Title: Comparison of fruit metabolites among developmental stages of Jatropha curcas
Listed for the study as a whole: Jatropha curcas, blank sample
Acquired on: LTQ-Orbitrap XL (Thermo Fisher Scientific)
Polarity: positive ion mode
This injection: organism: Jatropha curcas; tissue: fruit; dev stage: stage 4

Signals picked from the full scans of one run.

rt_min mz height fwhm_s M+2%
40.17 909.614 3.7e5 15 17
40.17 335.258 1.4e5 34 -
40.20 881.583 3.5e5 11 10
40.20 902.512 9.5e4 13 11
40.20 451.755 7.9e4 9 -
40.35 288.253 1.2e5 15 -
40.35 522.356 9.4e4 36 -
40.35 330.337 6.5e4 43 -
40.38 534.937 7.3e4 7 -
40.42 235.175 7.4e4 17 -
40.51 431.384 3.7e4 78 -
40.51 500.275 3.4e4 13 -
40.64 551.853 8.6e4 609 -
40.67 540.306 3.4e4 11 -
40.76 171.149 1.5e5 158 -
40.80 560.379 1.9e5 12 -
40.80 261.221 4.1e4 12 -
40.83 515.322 1.9e5 14 -
40.83 553.278 1.8e5 14 8
40.83 335.258 7.8e4 14 -
40.83 277.138 6.3e4 12 -
40.83 1051.619 4.6e4 10 -
40.83 1067.574 3.8e4 12 -
40.86 235.175 7.9e4 54 -
40.90 256.227 3.7e4 19 -
40.96 534.937 5.8e4 17 -
41.12 415.449 4.3e4 61 -
41.15 112.087 9.1e4 549 -
41.34 478.293 1.1e5 15 -
41.40 377.338 5.3e4 11 -
41.40 332.280 4.7e4 13 -
41.44 353.269 2.2e5 11 -
41.44 537.304 1.2e5 11 -
41.44 515.322 9.8e4 11 -
41.44 288.253 4.6e4 15 -
41.44 553.278 4.4e4 13 -
41.50 522.283 2.1e5 17 4
41.50 235.185 1.1e5 64 -
41.56 235.175 7.9e4 59 -
41.56 560.387 4.9e4 40 -
41.66 518.324 6.7e4 17 -
41.72 532.354 2.9e5 40 -
41.72 487.297 5.8e4 38 -
41.72 541.950 4.0e4 36 -
41.72 504.324 4.0e4 40 -
41.72 579.284 3.8e4 15 -
41.82 277.216 2.4e5 13 -
41.91 381.243 4.8e4 27 -
41.94 341.251 8.3e4 45 -
41.94 174.128 3.5e4 1100 -
42.23 235.175 7.4e4 19 -
42.26 293.211 4.0e4 15 -
42.35 235.176 8.2e4 36 -
42.38 502.314 1.0e5 36 -
42.38 530.345 6.9e4 32 -
42.42 313.274 3.0e5 34 -
42.42 507.269 2.1e5 36 -
42.42 523.243 6.7e4 40 -
42.45 1052.555 4.1e4 29 -
42.45 969.568 3.3e4 23 -
42.48 449.266 7.4e4 36 -
42.74 104.107 7.8e4 8 -
42.83 579.293 5.3e4 19 -
42.90 619.286 3.6e4 19 -
42.93 597.304 1.5e5 19 6
42.93 614.330 5.8e4 17 -
42.93 337.274 4.2e4 23 -
42.96 235.186 8.0e4 141 -
43.02 534.937 6.5e4 19 -
43.05 541.949 4.8e4 38 -
43.05 758.571 4.0e4 304 -
43.18 756.554 1.5e5 618 -
43.18 575.504 7.4e4 461 -
43.24 821.406 6.3e4 397 -
43.31 721.502 4.3e4 449 -
43.34 393.240 9.4e4 41 -
43.40 541.615 1.4e5 583 -
43.43 355.285 6.2e4 13 -
43.46 534.364 1.6e5 11 -
43.46 551.352 1.2e5 671 -
43.46 235.184 1.2e5 26 -
43.46 499.327 1.1e5 13 -
43.46 235.186 9.2e4 22 -
43.46 539.319 7.7e4 13 -
43.46 378.043 3.5e4 71 -
43.46 555.293 3.3e4 13 -
43.49 545.944 1.5e5 774 -
43.49 1103.704 7.5e4 904 -
43.52 293.211 2.2e5 11 -
43.52 556.607 3.6e4 45 -
43.55 535.605 3.6e4 32 -
43.59 757.558 6.9e4 562 -
43.59 549.488 4.7e4 465 -
43.65 751.549 3.3e4 319 -
43.81 821.908 5.3e4 435 -
43.81 738.528 4.4e4 414 -
43.93 748.521 4.3e4 403 -
43.96 711.496 4.5e4 450 -
44.06 786.601 3.1e5 639 -
44.06 279.232 3.7e4 17 -
44.09 686.484 1.3e5 591 -
44.12 534.364 3.9e4 11 -
44.15 327.078 5.8e4 11 -
44.25 454.293 6.7e4 19 -
44.34 579.535 4.6e4 364 -
44.37 102.128 1.8e5 79 -
44.37 200.201 3.6e4 13 -
44.50 244.191 8.3e4 62 -
44.62 556.942 3.3e4 39 -
44.68 235.175 8.0e4 11 -
44.78 787.605 1.4e5 554 -
44.78 715.528 5.0e4 445 -
44.78 687.487 3.4e4 393 -
44.93 747.518 9.7e4 546 -
44.93 423.311 8.7e4 17 -
44.97 534.937 5.5e4 19 -
45.06 235.175 8.0e4 36 -
45.09 378.045 3.3e4 38 -
45.19 542.322 4.6e4 21 -
45.35 358.368 9.4e4 74 -
45.38 768.576 3.5e4 279 -
45.41 535.271 5.2e4 38 -
45.44 378.043 3.5e4 103 -
45.47 235.175 7.5e4 30 -
45.47 235.187 5.7e4 26 -
45.57 685.481 3.1e5 639 -
45.66 295.227 6.7e4 13 -
45.72 546.613 5.4e4 243 -
45.94 316.285 5.2e4 15 -
46.04 573.488 1.0e5 629 -
46.04 235.175 7.6e4 30 -
46.07 788.608 3.9e4 462 -
46.22 764.544 8.9e4 545 -
46.22 343.267 5.8e4 37 -
46.25 235.188 5.6e4 8 -
46.28 261.170 4.8e4 11 -
46.47 437.266 9.1e4 51 -
46.50 765.548 4.4e4 307 -
46.53 769.500 4.9e4 269 -
46.57 393.240 1.6e5 62 -
46.57 235.175 8.4e4 32 -
46.63 574.492 4.0e4 572 -
46.72 546.279 1.2e5 790 -
46.72 394.243 3.8e4 45 -
46.82 235.175 6.1e4 21 -
46.91 102.128 1.8e5 83 -
46.91 1120.730 3.3e4 147 -
47.00 235.175 8.0e4 21 -
47.07 279.159 1.6e5 23 -
47.10 205.086 3.4e4 13 -
47.25 384.347 3.6e4 51 -
47.29 415.449 4.7e4 326 -
47.32 455.217 1.2e5 34 -
47.32 336.262 4.2e4 36 -
47.38 235.176 9.1e4 38 -
47.41 450.262 2.0e5 32 -
47.41 335.258 1.9e5 38 -
47.41 415.225 1.1e5 30 -
47.41 865.464 5.6e4 23 -
47.41 471.191 4.4e4 30 -
47.45 1026.530 4.3e4 21 -
47.48 478.293 5.4e4 30 -
47.64 1119.728 7.5e4 910 -
47.64 1361.263 3.6e4 43 -
47.67 349.274 1.6e5 23 -
47.67 520.340 6.0e4 38 -
47.70 353.269 1.9e5 13 -
47.82 383.279 4.2e4 22 -
48.04 708.466 6.6e4 404 -
48.13 226.159 9.4e4 13 -
48.36 235.175 9.6e4 34 -
48.36 235.186 9.6e4 42 -
48.61 391.285 2.6e5 60 -
48.77 235.185 9.9e4 81 -
48.80 235.175 8.6e4 60 -
48.89 378.043 4.1e4 30 -
48.93 432.239 4.1e4 321 -
48.99 327.272 1.3e5 424 -
48.99 1118.724 1.1e5 932 -
48.99 728.523 4.6e4 408 -
49.08 707.463 1.6e5 445 -
49.08 415.198 5.1e4 111 -
49.11 102.128 1.8e5 317 -
49.14 723.437 7.3e4 330 -
49.14 704.514 3.5e4 359 -
49.33 703.511 1.6e5 468 -
49.46 732.555 5.9e4 357 -
49.55 235.175 7.7e4 21 -
49.90 235.191 3.4e4 23 -
50.02 235.187 7.0e4 18 -
50.05 235.175 8.1e4 37 -
50.05 228.233 6.9e4 17 -
50.15 235.177 1.2e5 22 -
50.15 235.186 9.5e4 44 -
50.21 961.845 5.7e4 13 22
50.21 337.274 5.1e4 13 -
50.24 355.285 4.3e4 13 -
50.24 649.560 3.3e4 13 -
50.45 730.539 1.9e5 238 -
50.49 1014.794 9.8e4 31 19
50.49 997.767 6.6e4 150 28
50.49 760.587 3.7e4 266 -
50.64 235.187 7.7e4 27 -
50.64 1080.555 3.7e4 16 -
50.70 452.395 3.9e4 14 -
50.73 424.364 3.7e4 16 -
50.85 408.369 6.2e4 13 -
50.85 380.338 3.8e4 14 -
50.97 364.343 5.4e4 16 -
51.00 376.046 3.6e4 21 -
51.09 535.272 3.5e4 16 -
51.11 235.192 3.7e4 56 -
51.14 235.169 3.6e4 15 -
51.17 235.177 9.1e4 24 -
51.17 378.046 4.3e4 5 -
51.23 693.380 5.4e4 12 -
51.26 338.332 5.9e4 20 -
51.28 526.432 3.8e4 68 -
51.37 310.311 3.6e5 37 -
51.45 666.605 6.0e4 259 -
51.45 675.678 4.6e4 32 -
51.45 650.628 4.6e4 41 -
51.48 338.349 8.4e4 27 12
51.48 338.335 6.4e4 12 -
51.48 376.047 4.2e4 29 -
51.51 338.333 5.8e4 37 -
51.59 1286.171 6.2e4 401 -
51.59 336.327 4.0e4 20 -
51.62 102.092 3.4e5 19 -
51.62 171.149 1.5e5 814 -
51.62 686.639 4.3e4 363 -
51.62 344.316 3.9e4 17 -
51.65 170.097 1.1e5 488 -
51.65 658.511 3.5e4 70 -
51.77 614.485 3.4e4 70 -
51.89 280.264 1.6e5 13 -
51.89 570.459 3.7e4 70 -
52.01 643.589 8.4e4 299 -
52.13 235.172 3.3e4 38 -
52.22 235.175 1.1e5 27 -
52.22 235.176 1.1e5 54 -
52.22 378.024 3.4e4 22 -
52.25 482.406 3.3e4 27 -
52.28 378.043 7.1e4 7 -
52.31 102.092 2.7e5 54 -
52.31 773.616 3.7e4 370 -
52.31 1288.176 3.5e4 268 -
52.34 336.327 1.5e5 16 -
52.49 380.042 3.5e4 139 -
52.55 235.185 1.4e5 13 -
52.64 607.293 8.7e4 24 -
52.67 699.597 2.3e5 400 -
52.67 1287.174 6.8e4 401 -
52.76 235.175 1.3e5 30 -
52.76 235.170 5.4e4 15 -
52.76 1126.690 5.4e4 715 -
52.76 376.046 5.3e4 100 -
52.76 378.027 4.0e4 34 -
52.76 376.050 3.7e4 52 -
52.79 104.107 4.9e4 25 -
52.99 378.043 8.9e4 58 -
53.11 235.170 4.2e4 27 -
53.14 235.176 1.0e5 34 -
53.24 235.187 9.8e4 13 -
53.24 282.222 6.7e4 17 -
53.43 397.379 3.5e4 22 -
53.46 352.322 6.3e4 21 -
53.64 235.176 1.5e5 25 -
53.64 235.175 1.5e5 20 -
53.64 376.027 4.7e4 42 -
53.64 378.027 4.7e4 41 -
53.64 378.024 4.2e4 20 -
53.67 101.071 3.4e4 306 -
53.76 235.185 1.6e5 67 -
54.41 378.025 4.2e4 74 -
54.44 102.092 2.2e5 62 -
54.59 235.175 1.2e5 40 -
54.59 376.028 4.0e4 63 -
54.59 653.573 3.6e4 263 -
54.62 1081.612 4.1e4 387 -
54.62 1121.644 3.6e4 149 -
54.71 376.048 4.5e4 55 -
54.77 378.042 7.7e4 13 -
54.92 235.186 1.6e5 25 -
54.92 235.176 1.2e5 78 -
55.09 365.269 6.0e4 16 -
55.09 376.049 4.9e4 51 -
55.27 235.176 1.3e5 34 -
55.27 236.178 9.1e4 369 -
55.30 380.042 4.2e4 265 -
55.30 378.027 4.2e4 30 -
55.30 236.188 3.3e4 5 -
55.33 378.043 9.2e4 25 -
55.42 235.169 4.3e4 18 -
55.77 102.092 2.6e5 109 -
55.95 235.188 6.8e4 20 -
56.07 376.027 4.0e4 21 -
56.10 308.001 2.2e5 409 -
56.10 235.175 1.2e5 43 -
56.10 235.192 5.0e4 21 -
56.16 235.176 1.2e5 21 -
56.16 378.025 3.9e4 41 -
56.22 256.264 3.0e5 27 -
56.34 235.185 1.5e5 50 -
56.34 378.043 7.7e4 42 -
56.34 376.047 4.6e4 107 102
56.34 376.029 4.0e4 37 -
56.43 309.998 2.0e5 411 -
56.46 381.036 2.3e5 441 -
56.46 382.030 1.4e5 430 -
56.52 685.636 1.0e5 377 -
56.60 708.513 2.0e5 35 -
56.60 663.455 9.2e4 33 16
56.63 235.176 9.3e4 19 -
56.63 235.169 3.9e4 28 -
56.69 235.177 1.3e5 11 -
56.75 235.192 4.6e4 39 -
56.81 897.629 4.7e4 33 -
56.81 376.050 3.6e4 57 -
56.90 111.020 3.0e5 8 -
56.90 307.990 4.9e4 10 -
